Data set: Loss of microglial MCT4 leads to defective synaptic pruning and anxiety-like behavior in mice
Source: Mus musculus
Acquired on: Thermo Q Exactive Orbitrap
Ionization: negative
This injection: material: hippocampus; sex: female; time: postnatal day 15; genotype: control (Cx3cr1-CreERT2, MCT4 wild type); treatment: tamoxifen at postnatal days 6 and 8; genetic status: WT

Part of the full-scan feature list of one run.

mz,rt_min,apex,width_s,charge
225.098,0.68,3.9e5,1,-
163.060,0.68,2.0e5,1,-
277.058,0.68,1.8e5,3,-
283.113,0.68,1.5e5,2,-
209.029,0.68,1.4e5,5,-
223.081,0.68,1.3e5,2,-
228.038,0.68,1.2e5,2,-
106.040,0.68,1.0e5,2,-
239.114,0.68,5.1e5,2,1
83.012,0.68,1.2e5,1,-
165.039,0.68,1.0e5,3,-
99.007,0.69,4.0e6,1,1
142.997,0.69,1.9e6,1,1
191.019,0.69,1.2e6,2,1
316.034,0.69,1.2e6,2,1
116.070,0.69,1.2e6,1,1
347.025,0.69,8.8e5,1,-
304.078,0.69,8.4e5,2,1
151.025,0.69,5.5e5,1,-
365.036,0.69,5.5e5,1,-
147.029,0.69,4.1e5,3,-
383.046,0.69,3.9e5,1,-
322.089,0.69,3.5e5,1,1
337.089,0.69,1.9e5,1,-
319.078,0.69,1.4e5,1,-
124.987,0.69,1.4e5,1,-
267.073,0.69,4.5e6,1,1
129.018,0.69,4.4e6,1,1
173.008,0.69,3.8e6,1,1
111.007,0.69,2.6e6,1,1
135.030,0.69,2.4e6,1,-
112.987,0.69,2.2e6,1,1
180.065,0.69,1.9e6,1,-
130.086,0.69,1.6e6,2,1
226.996,0.69,1.6e6,2,1
243.062,0.69,9.3e5,1,-
85.028,0.69,8.8e5,1,1
233.030,0.69,7.6e5,2,1
145.013,0.69,6.9e5,1,1
148.042,0.69,4.8e5,1,-
270.986,0.69,4.5e5,2,1
78.957,0.69,4.4e5,3,-
121.028,0.69,3.8e5,1,-
205.034,0.69,3.0e5,2,1
219.014,0.69,2.9e5,2,-
75.007,0.69,2.4e5,11,-
242.078,0.69,2.4e5,1,-
101.023,0.69,2.4e5,3,-
392.088,0.69,2.2e5,1,-
288.996,0.69,1.8e5,2,-
237.025,0.69,1.7e5,1,-
398.142,0.69,1.5e5,1,-
251.040,0.69,1.4e5,1,-
115.002,0.69,1.2e5,2,-
290.945,0.69,1.1e5,4,-
208.985,0.69,1.1e5,2,-
254.015,0.69,1.0e5,3,-
314.028,0.69,9.9e4,2,-
134.046,0.70,2.9e5,3,-
161.099,0.70,1.3e5,5,1
241.011,0.70,1.1e5,2,-
90.970,0.73,1.7e5,3,-
132.981,0.73,1.5e5,4,-
96.968,0.74,1.8e6,3,-
94.979,0.74,7.7e5,6,-
174.991,0.74,1.9e5,5,-
202.987,0.74,1.5e5,6,-
152.043,0.74,1.4e5,5,-
141.015,0.75,2.8e6,2,-
162.959,0.75,3.2e5,2,-
100.984,0.75,2.6e5,2,-
178.933,0.75,1.9e5,1,-
204.912,0.75,1.9e5,1,-
204.970,0.75,1.8e5,2,-
190.954,0.75,1.4e5,2,-
156.990,0.76,1.5e6,1,-
145.097,0.76,4.8e5,5,1
84.989,0.76,4.4e5,2,-
113.021,0.76,2.7e5,3,-
166.993,0.76,1.8e5,2,-
220.944,0.76,1.7e5,2,-
116.958,0.76,1.7e5,2,-
206.928,0.76,1.6e5,2,-
232.965,0.76,1.3e5,2,-
160.948,0.76,1.3e5,2,-
246.981,0.76,1.2e5,2,-
176.983,0.76,1.2e5,3,-
180.951,0.76,1.2e5,2,-
99.005,0.76,1.1e6,4,-
112.984,0.76,9.2e5,3,-
181.008,0.76,3.1e5,4,-
262.955,0.76,2.2e5,2,-
248.939,0.76,1.8e5,2,-
278.929,0.76,1.8e5,3,-
128.979,0.76,1.4e5,2,-
264.913,0.76,1.1e5,2,-
360.932,0.77,1.0e5,3,-
127.000,0.78,5.2e6,5,1
158.969,0.78,3.0e5,6,-
209.004,0.78,2.4e5,4,1
196.982,0.78,2.0e5,6,1
278.986,0.78,1.8e5,4,1
291.007,0.78,1.4e5,3,1
362.948,0.78,1.0e5,4,-
141.016,0.78,1.5e7,4,1
223.019,0.78,7.1e5,4,1
306.981,0.78,3.0e5,3,1
305.023,0.78,2.9e5,3,1
376.963,0.78,1.8e5,4,1
294.960,0.78,1.8e5,5,1
388.984,0.78,1.4e5,3,-
486.961,0.78,1.0e5,3,-
320.997,0.79,6.8e5,3,1
418.974,0.79,4.8e5,3,1
404.958,0.79,2.6e5,3,1
403.000,0.79,2.4e5,3,1
500.977,0.79,1.5e5,3,1
598.954,0.79,1.0e5,3,1
516.951,0.80,2.2e5,3,1
392.937,0.80,1.5e5,4,1
502.935,0.80,1.3e5,3,1
614.928,0.80,1.0e5,2,1
156.990,0.80,1.0e7,4,1
142.974,0.80,2.6e6,5,1
238.993,0.80,8.3e5,3,1
336.971,0.80,8.3e5,3,1
352.945,0.80,5.3e5,3,1
434.948,0.80,4.7e5,3,1
322.955,0.80,3.8e5,3,-
254.968,0.80,3.5e5,4,1
224.978,0.80,2.9e5,4,1
420.932,0.80,2.7e5,3,1
338.929,0.80,2.3e5,3,1
450.922,0.80,2.0e5,3,1
532.925,0.80,1.9e5,3,1
240.952,0.80,1.3e5,4,-
518.909,0.80,1.2e5,3,1
436.906,0.81,1.3e5,3,1
114.979,0.83,4.5e5,8,-
135.030,0.83,1.6e5,4,-
128.958,0.84,7.8e5,4,1
100.963,0.84,3.1e5,4,-
144.953,0.84,2.6e5,3,-
264.913,0.84,1.2e5,3,-
180.066,0.84,1.1e5,4,1
173.103,0.84,1.1e5,10,-
130.086,0.85,5.5e5,5,1
160.948,0.85,1.3e5,4,-
94.979,0.86,6.5e5,3,1
236.861,0.86,1.1e5,4,-
116.958,0.87,2.0e5,6,-
220.887,0.87,1.1e5,4,-
267.073,0.95,9.5e5,3,1
83.023,0.99,6.7e5,4,-
96.968,0.99,6.4e5,29,-
132.981,0.99,1.6e5,24,-
94.979,1.00,8.3e5,9,-
174.991,1.01,2.8e5,52,-
83.023,1.04,7.2e5,4,-
116.927,1.06,9.2e5,13,-
134.893,1.08,1.3e5,31,-
83.023,1.11,7.1e5,6,-
94.979,1.14,8.7e5,8,-
164.070,1.14,4.3e5,11,-
155.001,1.14,2.2e5,29,-
68.013,1.14,2.1e5,53,-
194.905,1.14,1.3e5,36,-
90.970,1.14,1.3e5,43,-
98.023,1.14,1.2e5,52,-
164.071,1.20,5.2e5,3,1
94.979,1.21,8.8e5,5,-
116.927,1.21,8.8e5,4,-
83.023,1.22,6.8e5,7,1
115.050,1.25,1.2e5,47,-
94.979,1.28,8.1e5,11,-
132.981,1.28,1.3e5,7,-
103.013,1.28,1.1e5,54,-
94.979,1.48,8.0e5,14,-
155.000,1.48,2.1e5,16,-
187.009,1.48,1.8e5,30,-
132.981,1.48,1.5e5,17,1
134.046,1.48,1.5e5,10,-
118.965,1.48,1.4e5,48,-
83.023,1.54,5.7e5,3,-
160.976,1.58,3.5e5,52,1
146.960,1.58,2.3e5,47,-
155.001,1.61,1.8e5,19,-
83.024,1.62,5.3e5,6,-
83.023,1.68,5.1e5,6,-
134.046,1.68,3.8e5,2,-
106.040,1.69,2.1e5,4,-
203.082,1.70,1.2e6,2,1
213.963,1.70,5.6e5,2,-
115.075,1.71,3.2e5,3,1
207.011,1.71,1.2e5,2,-
168.988,1.72,4.4e5,2,-
212.978,1.72,2.4e5,2,-
221.081,1.72,1.8e5,2,-
149.060,1.73,2.7e5,2,1
171.102,1.73,2.1e5,3,1
112.984,1.74,3.5e5,12,1
227.041,1.74,1.1e5,3,-
248.080,1.75,1.1e6,2,2
127.000,1.78,4.3e5,11,1
121.028,1.78,2.8e5,4,-
117.927,1.78,1.7e5,12,1
240.078,1.79,1.7e6,4,-
116.927,1.79,1.1e6,13,-
161.099,1.79,6.9e5,8,1
221.067,1.79,6.3e5,6,1
286.083,1.79,3.9e5,5,-
277.051,1.79,1.9e5,6,1
299.044,1.79,1.2e6,4,-
275.054,1.79,5.2e5,5,-
287.080,1.79,3.0e5,6,1
300.044,1.79,1.5e5,4,1
301.041,1.79,1.2e5,4,1
377.021,1.79,1.1e5,5,1
297.134,1.79,1.1e5,2,-
242.176,1.80,1.1e5,2,-
302.073,1.81,1.0e5,6,-
239.077,1.81,1.4e7,6,-
299.098,1.81,4.8e6,6,1
285.083,1.81,4.4e6,6,-
121.028,1.81,3.4e5,2,1
443.141,1.81,2.6e5,5,-
202.987,1.82,1.8e6,4,1
241.074,1.82,9.5e5,6,1
355.018,1.82,2.5e5,3,-
201.025,1.82,2.4e5,3,1
341.002,1.82,2.0e5,3,-
241.081,1.82,1.9e5,6,-
357.013,1.82,1.2e5,3,1
217.002,1.82,2.6e6,4,1
234.975,1.82,2.1e6,4,1
235.973,1.82,2.1e6,4,1
188.971,1.82,9.6e5,4,1
177.967,1.82,6.7e5,4,1
174.954,1.82,6.1e5,4,1
342.000,1.82,2.8e5,3,-
356.016,1.82,2.6e5,3,-
338.060,1.82,2.3e5,4,1
342.998,1.82,1.0e5,3,1
207.105,1.83,1.3e6,11,-
221.957,1.83,6.3e5,4,1
220.960,1.83,4.4e5,5,1
207.942,1.83,1.8e5,5,-
163.951,1.83,1.8e5,5,-
160.938,1.83,1.3e5,5,-
324.044,1.83,1.3e5,5,-
222.120,1.84,1.5e5,7,-
165.040,1.84,2.1e5,2,-
129.091,1.84,1.6e5,4,1
265.148,1.85,1.9e6,2,1
297.153,1.85,1.1e6,2,1
237.098,1.85,2.2e5,9,1
619.288,1.85,1.4e5,1,-
123.901,1.86,1.5e5,9,-
221.121,1.86,7.6e6,10,1
283.104,1.86,1.1e5,10,1
144.044,1.86,1.1e5,3,-
311.168,1.88,1.9e6,2,1
309.174,1.89,1.4e5,2,-
325.184,1.90,1.3e6,2,1
293.177,1.90,5.3e5,2,1
339.199,1.92,7.1e5,2,1
106.040,1.94,4.4e5,2,1
143.106,1.94,2.5e5,4,1
158.060,1.94,1.4e5,3,1
840.576,1.94,1.0e5,15,1
351.203,1.98,3.2e5,12,1
106.040,1.99,1.8e5,6,-
365.164,2.00,1.9e5,13,1
239.059,2.01,3.0e5,2,-
223.028,2.01,1.2e5,3,-
157.122,2.06,2.6e5,2,1
106.040,2.10,6.2e5,5,-
171.138,2.14,1.5e5,2,1
90.008,2.19,2.3e5,3,1
131.035,2.19,2.2e5,9,1
147.030,2.19,1.4e5,9,1
120.019,2.19,1.4e5,9,1
93.008,2.19,1.3e5,3,-
122.035,2.19,1.3e5,9,-
124.014,2.19,1.3e5,8,-
108.019,2.19,1.3e5,4,-
99.018,2.19,1.2e5,3,-
106.040,2.20,1.5e6,5,-
467.286,2.22,3.1e5,43,1
453.271,2.22,1.0e5,34,1
365.218,2.24,5.2e5,27,1
130.040,2.24,1.3e5,12,1
141.019,2.24,9.9e4,4,-
305.197,2.25,3.2e5,27,1
106.040,2.27,1.9e6,3,1
107.035,2.27,1.8e5,15,1
145.051,2.27,1.2e5,15,1
83.023,2.28,3.2e5,16,1
92.024,2.28,1.5e5,8,-
205.159,2.29,3.4e5,2,-
376.296,2.30,3.0e5,64,-
199.169,2.31,1.7e5,2,-
375.293,2.35,1.2e6,72,-
443.242,2.40,1.6e5,23,1
106.040,2.40,1.4e6,3,-
437.290,2.41,1.0e5,2,1
327.233,2.46,1.5e6,2,1
92.024,2.51,1.0e5,7,-
106.040,2.54,1.2e6,7,-
303.233,2.56,5.8e6,2,1
227.201,2.56,8.0e5,2,1
633.528,2.56,2.2e5,2,1
339.209,2.56,1.0e5,2,-
253.217,2.62,5.1e5,3,1
279.233,2.65,6.7e5,2,1
329.248,2.65,1.4e5,2,1
136.890,2.65,1.1e5,15,-
134.893,2.66,3.5e5,17,-
241.217,2.67,1.1e5,3,1
83.023,2.69,2.6e5,2,-
90.008,2.69,1.0e5,2,-
241.217,2.73,2.1e5,2,1
305.248,2.73,1.6e5,3,1
331.264,2.82,2.1e5,2,1
90.008,2.90,2.3e5,2,-
122.034,2.90,1.3e5,4,1
120.019,2.90,1.3e5,4,-
147.030,2.90,1.2e5,4,1
108.019,2.90,1.1e5,3,-
93.008,2.90,1.0e5,3,-
106.040,2.91,1.6e6,4,-
255.232,2.93,7.4e6,2,1
585.528,2.93,4.7e5,2,1
351.220,2.93,1.2e5,2,1
106.039,2.95,2.1e6,3,-
281.248,2.97,3.9e6,2,1
611.543,2.98,2.1e5,2,1
391.315,2.99,1.7e5,70,-
116.927,3.09,1.3e6,24,-
389.309,3.10,6.6e6,79,1
365.264,3.10,6.9e5,48,1
106.039,3.16,3.0e6,15,-
417.322,3.16,1.0e5,3,1
141.019,3.18,1.4e5,8,1
106.039,3.21,3.9e6,5,-
83.023,3.21,5.6e5,13,-
107.035,3.21,4.2e5,14,-
104.024,3.21,1.0e5,9,-
131.035,3.21,3.9e5,22,1
90.008,3.21,3.5e5,6,1
108.019,3.21,1.9e5,6,-
147.030,3.21,1.9e5,14,-
93.008,3.21,1.8e5,4,-
157.051,3.21,1.4e5,22,-
116.024,3.21,1.3e5,10,-
83.023,3.31,5.2e5,5,-
106.039,3.35,3.9e6,5,-
265.148,3.40,1.3e5,33,1
106.039,3.41,4.6e6,4,1
83.023,3.41,6.6e5,9,1
107.035,3.41,4.7e5,20,1
133.051,3.41,2.1e5,35,-
134.893,3.41,1.7e5,10,-
121.050,3.41,1.4e5,35,1
91.029,3.41,1.3e5,6,1
118.040,3.41,1.2e5,35,-
613.559,3.47,1.2e5,3,1
283.264,3.48,2.7e6,2,1
106.039,3.50,4.5e6,3,-
122.034,3.56,1.7e5,13,1
120.019,3.56,1.6e5,11,-
124.014,3.56,1.2e5,13,-
141.019,3.56,1.1e5,4,-
130.040,3.57,2.4e5,35,-
83.023,3.62,6.4e5,11,-
92.024,3.62,3.3e5,19,-
99.018,3.62,1.5e5,19,-
90.008,3.64,3.2e5,13,-
93.008,3.64,1.5e5,10,-
120.055,3.67,1.8e5,35,-
132.055,3.67,1.7e5,35,1
106.039,3.68,4.4e6,11,-
116.927,3.68,2.5e6,6,-
145.051,3.68,2.7e5,13,1
134.035,3.68,1.1e5,35,1
125.899,3.71,1.3e5,5,-
509.361,3.72,2.8e5,25,1
155.000,3.72,2.4e5,2,-
116.932,3.72,1.4e5,3,-
341.174,3.72,1.1e5,12,1
533.406,3.73,4.9e5,4,1
135.944,3.73,2.8e5,3,-
365.218,3.73,2.4e5,4,1
701.594,3.73,1.2e5,4,1
137.939,3.73,1.0e5,3,-
766.541,3.73,1.8e5,3,1
764.520,3.73,1.4e5,3,1
255.233,3.73,1.4e5,4,1
788.522,3.73,1.3e5,3,1
281.248,3.73,1.1e5,3,1
